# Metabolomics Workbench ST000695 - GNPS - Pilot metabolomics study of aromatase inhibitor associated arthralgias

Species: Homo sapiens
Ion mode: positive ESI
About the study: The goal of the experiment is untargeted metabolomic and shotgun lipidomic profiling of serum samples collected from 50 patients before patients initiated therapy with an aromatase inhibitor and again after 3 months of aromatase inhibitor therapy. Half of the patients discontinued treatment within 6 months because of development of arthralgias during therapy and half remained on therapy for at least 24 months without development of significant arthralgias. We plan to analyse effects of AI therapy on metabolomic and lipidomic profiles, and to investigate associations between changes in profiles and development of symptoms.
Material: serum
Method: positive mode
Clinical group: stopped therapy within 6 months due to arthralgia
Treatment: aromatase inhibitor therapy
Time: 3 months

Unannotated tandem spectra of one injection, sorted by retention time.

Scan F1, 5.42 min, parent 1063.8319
723.5429: 100.0
1063.8174: 50.5
724.5402: 47.5
702.5571: 40.4
701.5662: 28.9
184.0761: 14.6
664.4693: 9.9
725.5352: 7.3
703.5507: 6.9
701.5344: 6.2
541.4700: 4.3
664.4377: 2.9
725.5663: 2.0

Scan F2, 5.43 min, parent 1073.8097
723.5418: 100.0
1073.8126: 54.2
664.4620: 19.2
724.5632: 5.1
540.4659: 4.6
453.3387: 4.4
540.4915: 3.4
643.3387: 2.9
724.5400: 2.3
1012.0034: 2.2

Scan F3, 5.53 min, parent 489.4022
489.4066: 100.0
59.0632: 15.6
195.0366: 7.2
237.0851: 2.7
167.0688: 2.5
392.3464: 2.3
328.2720: 1.6
295.1341: 1.5
431.3508: 1.2
472.3672: 0.6
116.9675: 0.6
328.2515: 0.5

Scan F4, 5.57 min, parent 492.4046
475.3001: 100.0
492.4101: 60.0
447.3464: 51.2
363.1766: 48.4
419.2379: 32.6
429.3696: 24.1
307.1082: 19.2
251.0439: 16.1
165.0912: 4.1
289.1793: 4.1
149.0215: 3.1
141.1617: 2.9
457.3051: 2.6
397.0816: 2.4

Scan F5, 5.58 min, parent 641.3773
195.0365: 100.0
641.3843: 26.3
371.0557: 10.3
389.0655: 7.5
116.9687: 5.6
624.3146: 4.9
447.1170: 3.6
253.0886: 3.4
624.3489: 3.0
134.9781: 2.0

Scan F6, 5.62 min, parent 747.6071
747.6002: 100.0
689.5604: 87.3
184.0728: 57.1
702.5590: 2.5
729.5699: 1.9
671.5441: 1.8

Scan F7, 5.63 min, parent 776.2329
776.2355: 100.0
355.0702: 45.6
371.1022: 35.8
593.4509: 34.6
184.0724: 33.1
445.1240: 28.4
429.0877: 22.9
717.4432: 21.4
503.1057: 17.1
281.0550: 13.7
341.0163: 12.2
619.4680: 9.5
741.1731: 9.1
223.0692: 8.1

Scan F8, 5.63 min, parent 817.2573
817.2590: 100.0
219.1747: 70.4
800.5168: 53.6
179.1073: 25.4
470.2353: 21.7
526.2855: 12.3
800.5585: 11.6
688.4037: 10.4
744.4689: 10.3
576.2725: 8.0
759.5661: 7.8
318.1765: 5.9
59.0647: 5.8
195.0328: 5.3

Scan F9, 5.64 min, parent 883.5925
689.5575: 100.0
184.0727: 21.7
883.5940: 15.9
649.5277: 2.6

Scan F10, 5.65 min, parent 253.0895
195.0368: 100.0
116.9682: 64.2
59.0636: 42.6
253.0894: 8.9
134.9780: 5.4
88.9366: 2.3
114.9520: 2.1

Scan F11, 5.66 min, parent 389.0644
195.0364: 100.0
116.9684: 26.8
371.0555: 17.8
389.0665: 6.4
134.9785: 3.6

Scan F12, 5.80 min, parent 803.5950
219.1751: 100.0
220.1785: 79.0
786.5310: 27.6
221.1814: 18.3
730.4727: 3.1

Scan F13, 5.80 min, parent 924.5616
730.5375: 100.0
924.5698: 42.4
184.0725: 11.8
219.1757: 2.5
139.0515: 2.2

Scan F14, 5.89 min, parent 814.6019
756.5546: 100.0
814.6052: 18.8
184.0733: 13.7

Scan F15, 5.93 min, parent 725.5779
666.4818: 100.0
542.4893: 66.2

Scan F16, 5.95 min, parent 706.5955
184.0744: 100.0
185.0777: 42.2
186.0782: 36.9
187.0815: 5.8
688.5744: 3.9
704.3148: 3.6
124.9996: 3.0

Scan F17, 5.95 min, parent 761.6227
703.5754: 100.0
184.0742: 27.0
761.6293: 10.5

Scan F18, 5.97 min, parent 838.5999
780.5532: 100.0
838.6048: 15.6
184.0744: 10.9

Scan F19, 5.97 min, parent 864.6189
806.5688: 100.0
864.6202: 16.9
184.0742: 10.1

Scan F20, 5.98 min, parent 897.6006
703.5757: 100.0
184.0746: 17.3
897.6003: 17.3

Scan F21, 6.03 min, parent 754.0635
725.5589: 100.0
703.5789: 98.0
184.0739: 59.6
666.4755: 42.2
707.5455: 27.4
745.4752: 23.8
754.0615: 23.5
542.5030: 17.9
502.3211: 10.0
621.4917: 8.3
726.5716: 8.1
745.4987: 7.8
706.5288: 6.7
542.4883: 5.9

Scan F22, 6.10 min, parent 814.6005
756.5509: 100.0
814.5997: 20.0
184.0733: 17.1

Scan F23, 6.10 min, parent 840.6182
782.5677: 100.0
840.6090: 25.3
184.0733: 12.5

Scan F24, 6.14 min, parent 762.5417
762.5350: 100.0
704.5759: 30.2
621.4845: 27.5
184.0736: 17.3
185.0757: 4.2
703.4734: 3.9
579.4692: 2.7
703.5753: 2.7
502.3407: 1.5
86.0958: 1.3
577.5142: 1.1
504.3519: 1.0
478.3232: 1.0
476.3282: 1.0

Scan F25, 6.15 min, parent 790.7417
732.5519: 100.0
369.3516: 67.7
184.0737: 33.6
404.3879: 21.5
649.5165: 6.6
756.5544: 3.9
782.5676: 3.2
757.5558: 2.8
751.5688: 2.6
752.5703: 2.2

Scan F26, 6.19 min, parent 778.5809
732.5506: 100.0
733.5540: 73.7
184.0730: 54.5
719.4636: 11.5
595.4667: 10.2
185.0761: 4.6
727.5875: 2.4
728.5735: 2.0

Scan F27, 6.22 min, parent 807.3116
184.0737: 100.0
185.0769: 32.1
804.9783: 11.9
125.0005: 6.0
86.0981: 2.5

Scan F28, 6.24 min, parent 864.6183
806.5678: 100.0
864.6213: 11.6
184.0739: 10.4

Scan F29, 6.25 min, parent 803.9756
783.5718: 100.0
782.5680: 93.1
184.0734: 54.6
784.5726: 23.2
185.0761: 4.7
621.4872: 2.7

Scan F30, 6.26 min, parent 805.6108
184.0734: 100.0
746.4763: 98.4
622.4865: 86.7
782.5692: 55.3
621.4834: 23.1
745.4755: 15.6
783.5698: 12.6
784.5750: 10.8
769.4766: 9.6
645.4839: 9.3
785.5750: 9.2
600.5058: 7.9
146.9819: 6.1
786.5873: 4.8

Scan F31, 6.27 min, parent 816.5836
816.5892: 100.0
758.5648: 76.4
184.0733: 36.3
807.5696: 17.6
808.5745: 16.1
782.5680: 15.0
783.5699: 14.4
806.5660: 9.9
809.5783: 7.9
185.0755: 1.6

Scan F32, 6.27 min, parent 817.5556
759.5706: 100.0
184.0733: 32.9
783.5724: 11.3
806.5659: 9.4
758.5686: 8.1
782.5658: 5.6
784.5684: 5.1
185.0762: 4.5
807.5628: 3.1
808.5858: 2.6
809.5710: 2.2
810.6026: 2.1
784.5975: 2.1

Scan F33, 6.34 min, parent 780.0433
759.5694: 100.0
758.5676: 68.3
184.0732: 50.6
760.5718: 43.3
185.0760: 5.5
721.4717: 2.1
597.4840: 2.1

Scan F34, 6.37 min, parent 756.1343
184.0732: 100.0
753.5655: 5.5
86.0940: 3.3
124.9995: 2.9
737.6056: 2.7
185.0746: 2.7
166.0609: 2.2

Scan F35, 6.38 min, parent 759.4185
184.0733: 100.0
185.0760: 34.9
757.1346: 16.6
125.0006: 8.7
184.9623: 5.4
86.0982: 4.3
497.3423: 3.7
496.3392: 3.0
576.5010: 2.4

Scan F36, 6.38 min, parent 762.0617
184.0735: 100.0
185.0762: 38.8
186.0778: 32.3
759.5724: 5.4
187.0810: 4.2
125.0000: 4.1

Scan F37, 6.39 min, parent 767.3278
758.5657: 100.0
759.5709: 35.5
184.0735: 20.1

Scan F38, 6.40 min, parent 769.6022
580.5375: 100.0
758.5685: 13.1
579.5327: 11.2
752.5469: 8.2
184.0733: 4.4
759.5713: 2.4
760.5771: 2.1

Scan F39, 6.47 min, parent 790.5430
649.5165: 100.0
184.0733: 68.5
550.3276: 2.7
788.0287: 2.4
782.5673: 2.4

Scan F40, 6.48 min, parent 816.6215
758.5665: 100.0
816.6128: 19.5
184.0733: 14.7
808.5830: 3.4

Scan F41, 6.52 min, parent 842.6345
784.5839: 100.0
842.6347: 16.9
184.0737: 11.8

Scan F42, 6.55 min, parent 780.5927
758.5677: 100.0
759.5710: 87.0
184.0735: 56.5
721.4760: 9.5
597.4829: 8.1
760.5751: 4.5
185.0760: 3.2
575.5002: 2.1

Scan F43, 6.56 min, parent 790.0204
184.0727: 100.0
649.5180: 63.5
731.6028: 29.3
186.0784: 3.4
185.0759: 3.2
785.5926: 3.0
550.3249: 2.7
759.5640: 2.6
780.5905: 2.3
784.5833: 2.3
788.0568: 2.1
786.5853: 2.1
758.5718: 2.1

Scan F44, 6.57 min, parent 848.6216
848.6154: 100.0
790.5737: 81.3
184.0734: 21.0
789.4771: 12.7
799.4940: 4.6
553.3497: 4.4
788.4758: 3.2
665.4546: 3.1
771.4973: 2.5
665.4257: 2.5

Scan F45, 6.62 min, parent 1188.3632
784.5787: 100.0
808.5812: 40.7
785.5847: 21.3
1188.3533: 8.2
184.0728: 8.1
809.5870: 7.9
806.5707: 7.0
792.5902: 6.9
807.5674: 6.5
766.5732: 4.7
786.5867: 3.9
772.5853: 3.1
773.5826: 2.8
810.5941: 2.7

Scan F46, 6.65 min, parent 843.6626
785.5859: 100.0
184.0731: 10.1
784.5811: 6.8

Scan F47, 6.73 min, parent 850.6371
792.5891: 100.0
850.6386: 17.8
184.0734: 11.2

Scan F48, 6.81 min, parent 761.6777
184.0732: 100.0
185.0760: 41.9
759.1434: 17.7
125.0003: 8.6
184.9617: 3.8
497.3407: 3.7
86.0983: 3.6
496.3387: 2.5
578.5200: 2.4

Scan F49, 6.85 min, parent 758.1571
184.0740: 100.0
185.0767: 3.8
124.9996: 2.1

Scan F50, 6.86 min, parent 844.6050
786.5978: 100.0
184.0735: 65.0
835.6018: 43.0
836.6079: 39.5
834.6028: 19.5
837.6114: 18.5

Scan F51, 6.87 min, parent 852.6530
794.6058: 100.0
852.6588: 14.9
184.0732: 11.6

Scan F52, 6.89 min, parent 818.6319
760.5851: 100.0
184.0739: 27.6
810.5993: 2.0

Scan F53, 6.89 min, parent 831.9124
811.6037: 100.0
810.5992: 96.9
184.0732: 48.9
812.6033: 14.6
185.0760: 3.6

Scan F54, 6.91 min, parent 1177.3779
760.5857: 100.0
810.6008: 66.9
834.5997: 36.4
1177.3661: 36.3
811.6033: 32.2
786.5996: 30.8
782.5715: 21.9
761.5966: 18.9
184.0741: 17.5
761.5689: 17.4
833.5793: 14.6
835.5989: 14.0
784.5831: 13.2
787.6008: 13.0

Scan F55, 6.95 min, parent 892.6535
834.5981: 100.0
892.6517: 16.7
184.0735: 10.6

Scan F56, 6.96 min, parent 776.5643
776.5669: 100.0
635.5402: 14.7
387.2890: 14.3
361.2742: 9.6
184.0738: 7.2
390.2776: 6.2
416.2922: 5.8
748.5828: 1.1
758.5488: 1.0
185.0768: 0.8
490.3380: 0.8
510.2991: 0.7
484.2781: 0.7
749.5861: 0.6

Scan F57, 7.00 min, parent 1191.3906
786.5983: 100.0
810.5986: 48.4
787.6004: 15.0
811.6005: 7.8
184.0733: 6.5
808.5788: 3.7
809.5835: 3.4
1191.3866: 2.6

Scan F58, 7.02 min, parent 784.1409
184.0732: 100.0
185.0760: 5.1
762.5901: 2.8
760.5831: 2.3
761.5892: 2.3
124.9999: 2.1
782.5645: 2.0

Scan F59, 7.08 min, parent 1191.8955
786.5975: 100.0
787.6015: 56.0
810.5963: 47.0
811.6006: 25.6
1191.8851: 8.6
184.0728: 8.6
788.6023: 6.9
809.5835: 6.5
808.5784: 5.3
812.6062: 3.7

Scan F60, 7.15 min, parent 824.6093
824.6095: 100.0
184.0732: 12.2
765.4829: 10.7
813.6127: 1.4
812.6206: 1.3
818.6071: 1.1
766.5742: 0.9
819.6121: 0.7
162.9560: 0.7
641.4882: 0.7

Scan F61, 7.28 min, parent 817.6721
759.6354: 100.0
817.6685: 41.6
184.0727: 29.5
758.5105: 12.8
759.5699: 12.5
634.5123: 2.2

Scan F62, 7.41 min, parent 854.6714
796.6187: 100.0
854.6683: 15.4
184.0732: 12.3
219.1740: 3.5

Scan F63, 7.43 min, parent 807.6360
807.6284: 100.0
748.5576: 21.5
624.5686: 12.8
184.0738: 5.9
786.5931: 0.7
185.0759: 0.7
746.1226: 0.6
788.6094: 0.6

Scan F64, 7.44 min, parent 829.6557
771.6074: 100.0
184.0746: 44.1
386.2760: 14.7
385.2733: 12.8
770.6014: 10.6
445.3214: 8.9
444.3219: 7.8
688.5768: 6.0
770.5139: 4.6
785.6490: 2.9
822.6268: 2.8
185.0742: 2.5
770.4680: 2.5
508.3016: 2.3

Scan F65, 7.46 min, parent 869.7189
811.6650: 100.0
184.0739: 15.5
869.7158: 14.3
811.5887: 4.0

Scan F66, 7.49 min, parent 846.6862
788.6136: 100.0
184.0742: 12.1

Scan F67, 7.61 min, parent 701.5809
701.5793: 100.0
59.0635: 20.0
184.0707: 10.0
383.3260: 1.7

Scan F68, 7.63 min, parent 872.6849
814.6299: 100.0
184.0736: 11.0

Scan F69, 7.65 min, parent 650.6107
650.6134: 100.0
575.4988: 11.3
59.0634: 10.9
313.2703: 9.4
574.5413: 7.2
313.2817: 3.5
632.5980: 3.2
632.6216: 3.2
311.2452: 3.0
456.3468: 2.8
369.3541: 1.6
633.5226: 1.1

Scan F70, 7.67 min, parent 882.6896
824.6444: 100.0
882.6861: 24.4
184.0726: 8.1
823.6347: 5.4
822.6628: 5.0
822.6451: 3.2

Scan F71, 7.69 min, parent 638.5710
638.5673: 100.0
603.5230: 42.1
340.2935: 15.9
339.2858: 15.4
621.5370: 13.0
338.2766: 13.0
621.3130: 10.5
341.2959: 10.1
337.2724: 5.1
311.2916: 3.6
509.1842: 2.4
283.2662: 2.1
620.5991: 1.1
602.5314: 1.0

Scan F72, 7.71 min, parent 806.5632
806.5678: 100.0
184.0735: 12.9
748.6210: 6.5
665.5822: 2.3
747.5099: 2.1
623.5005: 1.9
800.6698: 1.1
746.4417: 1.0
363.2932: 0.8
747.5995: 0.8
144.1017: 0.7
747.4914: 0.6
185.0772: 0.6
337.2791: 0.6

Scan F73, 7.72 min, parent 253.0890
195.0371: 100.0
116.9687: 70.3
59.0638: 43.1
253.0892: 9.5
134.9799: 4.9
152.9910: 3.8
88.9385: 2.6
114.9523: 2.1

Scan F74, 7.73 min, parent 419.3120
419.3108: 100.0
149.0240: 45.9
162.9491: 31.1
275.1692: 26.9
262.2585: 21.9
71.0845: 11.4
358.9517: 10.3
314.9986: 6.4
402.3431: 3.6

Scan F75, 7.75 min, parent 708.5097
708.5081: 100.0
663.4513: 79.8
607.3924: 42.0
667.2393: 28.7
551.3278: 22.4
495.2656: 20.6
383.1415: 2.5
439.2008: 1.9
685.4563: 1.7

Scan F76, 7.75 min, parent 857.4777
857.4788: 100.0
799.6636: 95.7
195.0351: 52.2
184.0730: 14.9
116.9681: 3.1

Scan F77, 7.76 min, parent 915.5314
721.5065: 100.0
253.0897: 32.5
195.0361: 9.3
59.0626: 4.9
857.4704: 4.8
857.6174: 4.0
915.5223: 3.7
619.3665: 2.8

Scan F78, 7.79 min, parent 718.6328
184.0730: 100.0
658.4762: 51.1
100.1125: 47.0
320.1970: 17.2
319.2056: 17.2
658.5076: 14.1
577.4982: 9.9
185.0781: 9.3
83.0869: 7.5
322.2164: 7.4
611.2626: 3.4

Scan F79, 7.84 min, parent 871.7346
813.6804: 100.0
184.0735: 16.1
871.7335: 12.3

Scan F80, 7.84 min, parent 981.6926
787.6658: 100.0
981.6891: 20.4
184.0732: 13.6

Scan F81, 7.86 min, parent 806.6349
748.6191: 100.0
184.0734: 34.0
665.5864: 27.8
361.2734: 10.8
446.3427: 6.8
777.1032: 4.6
747.4919: 4.1
787.6656: 3.0
623.4901: 2.7
586.5890: 2.4
604.6140: 2.2
387.2871: 2.0

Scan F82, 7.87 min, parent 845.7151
787.6664: 100.0
184.0733: 18.2
845.7178: 16.1
787.5903: 2.1

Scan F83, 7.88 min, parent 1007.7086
813.6835: 100.0
1007.7076: 21.0
184.0732: 12.3

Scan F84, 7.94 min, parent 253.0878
195.0363: 100.0
116.9684: 61.4
59.0633: 41.2
253.0896: 11.4
134.9787: 5.4
152.9899: 2.6
88.9385: 2.1

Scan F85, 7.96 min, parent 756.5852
756.5829: 100.0
337.2733: 28.3
420.3222: 16.4
615.5672: 9.3
184.0731: 2.5
460.2822: 2.4
335.3239: 1.4
494.3662: 1.0
754.2282: 1.0
336.1954: 0.9
322.3535: 0.9
738.5692: 0.9
738.5864: 0.9
365.3001: 0.7

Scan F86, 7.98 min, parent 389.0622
195.0369: 100.0
116.9687: 25.4
371.0564: 19.8
389.0647: 7.0
134.9792: 4.3
329.0108: 2.7
152.9887: 2.2

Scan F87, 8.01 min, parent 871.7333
813.6816: 100.0
184.0737: 17.5
871.7317: 13.5

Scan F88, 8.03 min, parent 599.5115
599.5140: 100.0
59.0635: 21.6
564.5022: 15.2
195.0367: 3.3
582.5063: 2.2
227.1744: 1.7
217.0239: 1.4
327.2812: 1.3
222.8961: 1.1
222.7918: 0.8
326.2684: 0.7

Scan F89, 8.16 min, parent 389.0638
195.0365: 100.0
116.9684: 26.0
371.0539: 20.1
389.0670: 6.0
134.9793: 3.1
329.0035: 2.2

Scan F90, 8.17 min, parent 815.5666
184.0734: 100.0
195.0363: 61.2
815.5723: 17.8
185.0777: 9.4
186.0782: 3.6
116.9687: 3.1

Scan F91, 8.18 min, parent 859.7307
801.6808: 100.0
184.0729: 15.3
859.7318: 14.6
